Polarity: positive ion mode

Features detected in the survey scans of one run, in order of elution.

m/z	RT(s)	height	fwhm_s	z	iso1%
100.083	679	7.7e0	6	-	-
301.856	679	6.1e0	9	-	-
116.964	680	1.6e1	8	-	-
297.081	681	2.0e1	33	-	-
391.279	681	1.2e1	11	-	-
100.956	682	2.3e1	30	-	-
102.507	682	1.9e1	71	-	-
295.895	682	1.2e1	10	-	-
124.964	682	1.1e1	7	-	-
142.992	683	2.6e1	11	-	-
149.020	683	1.0e1	6	-	-
128.036	683	1.0e1	6	-	-
242.888	683	9.1e0	15	-	-
392.288	683	6.1e0	12	-	-
135.968	684	2.5e1	11	-	-
114.963	684	2.5e1	26	-	-
111.969	684	1.2e1	4	-	-
272.882	684	1.1e1	8	-	-
179.065	684	9.1e0	10	-	-
177.050	684	5.1e0	11	-	-
161.967	685	1.3e1	11	-	-
102.956	685	1.0e1	6	-	-
239.888	685	8.1e0	13	-	-
260.890	686	1.2e1	14	-	-
223.989	686	1.2e1	22	-	-
100.313	686	6.1e0	8	-	-
101.701	686	6.1e0	8	-	-
101.460	686	5.1e0	6	-	-
156.990	687	1.5e1	17	-	-
103.959	687	1.3e1	6	-	-
125.966	688	2.0e1	18	-	-
108.961	688	1.2e1	14	-	-
286.911	688	8.1e0	5	-	-
520.698	688	6.1e0	6	-	-
171.147	688	4.1e0	6	-	-
133.928	688	4.1e0	9	-	-
151.092	688	3.0e0	6	-	-
184.925	690	2.6e1	24	-	-
181.926	690	1.5e1	21	-	-
102.963	690	1.1e1	7	-	-
223.062	690	8.1e0	5	-	-
178.989	691	1.4e1	9	-	-
189.923	691	1.1e1	5	-	-
126.971	691	8.7e0	8	-	-
299.878	691	6.1e0	7	-	-
153.959	692	1.7e1	4	-	-
308.884	692	8.1e0	5	-	-
217.883	692	5.1e0	7	-	-
314.901	692	5.1e0	8	-	-
215.886	693	6.1e0	11	-	-
154.966	694	2.7e1	41	-	-
268.862	695	3.0e0	7	-	-
101.071	696	2.7e1	41	-	-
118.959	696	1.2e1	10	-	-
183.926	696	8.1e0	10	-	-
102.090	697	6.1e0	6	-	-
133.931	697	6.1e0	19	-	-
113.014	698	1.7e1	11	-	-
153.127	698	1.3e1	9	-	-
100.420	698	1.2e1	10	-	-
161.972	698	7.8e0	8	-	-
291.255	698	4.3e0	8	-	-
297.078	699	1.5e1	14	-	-
128.951	699	1.4e1	18	-	-
112.515	699	1.2e1	9	-	-
158.002	699	1.2e1	12	-	-
293.887	699	9.1e0	9	-	-
183.964	700	9.5e0	11	-	-
128.028	700	9.1e0	15	-	-
100.584	700	7.7e0	5	-	-
100.068	700	5.1e0	13	-	-
248.864	701	1.3e1	11	-	-
154.997	701	1.0e1	17	-	-
100.764	701	8.1e0	13	-	-
184.922	702	2.1e1	14	-	-
178.993	702	1.7e1	10	-	-
109.511	702	8.1e0	6	-	-
252.858	703	1.4e1	5	-	-
185.924	704	2.0e1	28	-	-
149.026	704	1.2e1	12	-	-
126.965	704	7.9e0	9	-	-
100.156	704	7.1e0	9	-	-
236.942	705	5.1e0	8	-	-
286.903	706	8.1e0	5	-	-
100.107	706	7.2e0	6	-	-
284.909	707	1.6e1	9	-	-
242.891	707	7.1e0	7	-	-
146.957	707	5.7e0	12	-	-
109.514	708	7.1e0	16	-	-
153.959	709	1.6e1	17	-	-
128.955	709	1.1e1	7	-	-
183.926	709	1.1e1	6	-	-
178.988	709	9.1e0	26	-	-
117.928	709	5.6e0	6	-	-
112.960	710	2.2e1	12	-	-
297.082	711	1.8e1	6	-	-
103.962	711	1.6e1	20	-	-
185.986	711	1.4e1	31	-	-
116.968	711	1.3e1	6	-	-
704.526	711	1.1e1	7	-	-
